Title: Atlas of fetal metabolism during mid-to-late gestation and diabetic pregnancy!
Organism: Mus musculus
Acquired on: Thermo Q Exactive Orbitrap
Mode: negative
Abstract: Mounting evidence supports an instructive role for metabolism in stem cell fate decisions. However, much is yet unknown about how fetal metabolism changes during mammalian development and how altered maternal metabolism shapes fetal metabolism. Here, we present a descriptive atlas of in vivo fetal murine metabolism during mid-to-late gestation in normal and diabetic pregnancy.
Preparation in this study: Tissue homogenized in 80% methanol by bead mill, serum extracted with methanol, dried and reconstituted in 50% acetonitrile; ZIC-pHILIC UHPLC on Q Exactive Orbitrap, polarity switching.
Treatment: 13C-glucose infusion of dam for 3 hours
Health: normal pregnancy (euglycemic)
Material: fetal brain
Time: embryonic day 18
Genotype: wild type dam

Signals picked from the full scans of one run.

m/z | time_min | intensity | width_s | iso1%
144.974 | 16.64 | 2.7e6 | 31 | 2
140.977 | 16.64 | 2.6e6 | 17 | 1
206.949 | 16.64 | 1.6e6 | 21 | 3
162.959 | 16.64 | 1.2e6 | 21 | -
408.854 | 16.64 | 3.4e5 | 21 | -
171.959 | 16.64 | 3.2e5 | 24 | -
80.010 | 16.64 | 3.1e5 | 31 | -
272.921 | 16.64 | 3.0e5 | 31 | -
145.982 | 16.64 | 2.4e5 | 24 | -
375.868 | 16.64 | 2.4e5 | 17 | -
416.841 | 16.70 | 6.8e5 | 14 | -
355.872 | 16.70 | 3.3e5 | 17 | -
456.833 | 16.70 | 2.3e5 | 14 | -
628.769 | 16.70 | 2.1e5 | 17 | -
244.905 | 16.76 | 1.3e6 | 17 | -
310.877 | 16.76 | 7.6e5 | 17 | -
350.869 | 16.76 | 5.3e5 | 17 | -
432.815 | 16.76 | 4.6e5 | 14 | -
288.895 | 16.76 | 2.6e5 | 17 | -
204.912 | 16.82 | 3.8e6 | 21 | 2
72.968 | 16.82 | 2.4e6 | 10 | -
139.974 | 16.82 | 7.1e5 | 10 | -
326.851 | 16.82 | 5.3e5 | 17 | -
94.992 | 16.82 | 3.7e5 | 34 | -
366.843 | 16.82 | 3.2e5 | 14 | -
448.789 | 16.82 | 2.6e5 | 17 | -
260.879 | 16.87 | 1.0e6 | 24 | 2
464.762 | 16.87 | 2.2e5 | 17 | -
382.817 | 16.87 | 2.1e5 | 17 | -
116.958 | 16.93 | 2.5e7 | 13 | -
138.940 | 16.93 | 6.1e6 | 34 | 1
182.930 | 16.93 | 3.5e6 | 34 | 2
200.941 | 16.93 | 1.3e6 | 34 | 3
156.951 | 16.93 | 8.7e5 | 34 | -
342.824 | 16.93 | 5.0e5 | 31 | -
304.869 | 16.93 | 3.8e5 | 21 | -
398.791 | 16.93 | 2.1e5 | 45 | -
220.886 | 16.99 | 4.9e6 | 27 | 2
276.853 | 16.99 | 1.2e6 | 24 | 3
320.843 | 16.99 | 8.2e5 | 27 | 3
282.887 | 16.99 | 3.5e5 | 27 | -
160.948 | 17.04 | 1.0e7 | 34 | 2
198.904 | 17.04 | 7.4e6 | 24 | 2
72.968 | 17.04 | 7.1e6 | 27 | -
236.860 | 17.04 | 6.0e6 | 24 | 3
154.914 | 17.04 | 5.1e6 | 24 | 1
139.974 | 17.04 | 2.2e6 | 27 | -
118.956 | 17.04 | 2.0e6 | 34 | -
95.984 | 17.04 | 1.8e6 | 34 | 2
216.915 | 17.04 | 1.3e6 | 24 | 2
336.817 | 17.04 | 1.2e6 | 21 | 3
298.861 | 17.04 | 9.6e5 | 24 | 5
260.905 | 17.04 | 8.8e5 | 24 | 4
358.799 | 17.04 | 5.5e5 | 27 | 4
74.966 | 17.04 | 5.2e5 | 31 | -
172.925 | 17.04 | 4.3e5 | 24 | -
254.871 | 17.04 | 4.3e5 | 24 | -
420.799 | 17.04 | 3.2e5 | 27 | -
292.827 | 17.10 | 6.2e5 | 21 | -
436.773 | 17.10 | 4.2e5 | 21 | -
116.924 | 17.10 | 3.4e5 | 17 | -
374.772 | 17.10 | 3.3e5 | 21 | -
117.961 | 17.10 | 2.6e5 | 31 | -
398.817 | 17.10 | 2.5e5 | 21 | -
118.962 | 17.10 | 2.1e5 | 27 | -
116.954 | 17.10 | 2.1e5 | 27 | -
458.755 | 17.10 | 1.9e5 | 35 | -
116.993 | 17.21 | 2.2e5 | 31 | -
204.912 | 18.08 | 3.4e5 | 39 | 2
166.053 | 18.20 | 7.5e5 | 25 | -
122.966 | 18.56 | 2.5e5 | 54 | -
94.992 | 18.62 | 6.4e5 | 91 | -
166.053 | 18.68 | 7.8e5 | 28 | -
94.992 | 19.03 | 6.6e5 | 25 | -
94.992 | 19.44 | 6.7e5 | 38 | -
94.979 | 19.50 | 1.2e6 | 18 | -
94.991 | 19.62 | 6.4e5 | 24 | -
94.979 | 19.74 | 1.1e6 | 25 | -
166.053 | 20.32 | 8.8e5 | 98 | -
128.996 | 20.55 | 2.9e5 | 59 | -
94.992 | 20.61 | 6.7e5 | 25 | -
94.979 | 20.78 | 1.1e6 | 59 | -
250.947 | 21.01 | 3.3e5 | 293 | -
94.992 | 21.08 | 6.8e5 | 28 | -
172.969 | 21.08 | 3.0e5 | 284 | -
166.053 | 21.25 | 9.1e5 | 67 | -
94.992 | 21.31 | 6.9e5 | 110 | -
94.979 | 21.77 | 1.1e6 | 41 | -
90.970 | 22.64 | 2.8e5 | 294 | -
156.942 | 22.64 | 2.5e5 | 279 | -
122.966 | 22.75 | 2.2e5 | 169 | -
116.927 | 22.81 | 2.1e5 | 20 | -
325.183 | 22.86 | 2.2e5 | 26 | 20
311.168 | 22.92 | 2.5e5 | 26 | 19
328.924 | 22.92 | 2.4e5 | 299 | 16
406.901 | 22.97 | 2.2e5 | 30 | 19
172.957 | 23.02 | 1.1e6 | 30 | -
170.996 | 23.02 | 2.4e5 | 59 | 4
94.979 | 23.08 | 2.2e6 | 27 | -
135.944 | 23.25 | 3.8e5 | 21 | -
135.944 | 23.49 | 4.5e5 | 15 | -
94.979 | 23.73 | 2.1e6 | 43 | -
166.053 | 23.73 | 1.9e6 | 83 | -
135.944 | 23.79 | 5.3e5 | 18 | 4
135.944 | 23.97 | 5.4e5 | 14 | -
94.979 | 24.64 | 1.8e6 | 43 | -
135.944 | 24.64 | 4.1e5 | 47 | -
100.984 | 26.80 | 2.5e5 | 60 | -
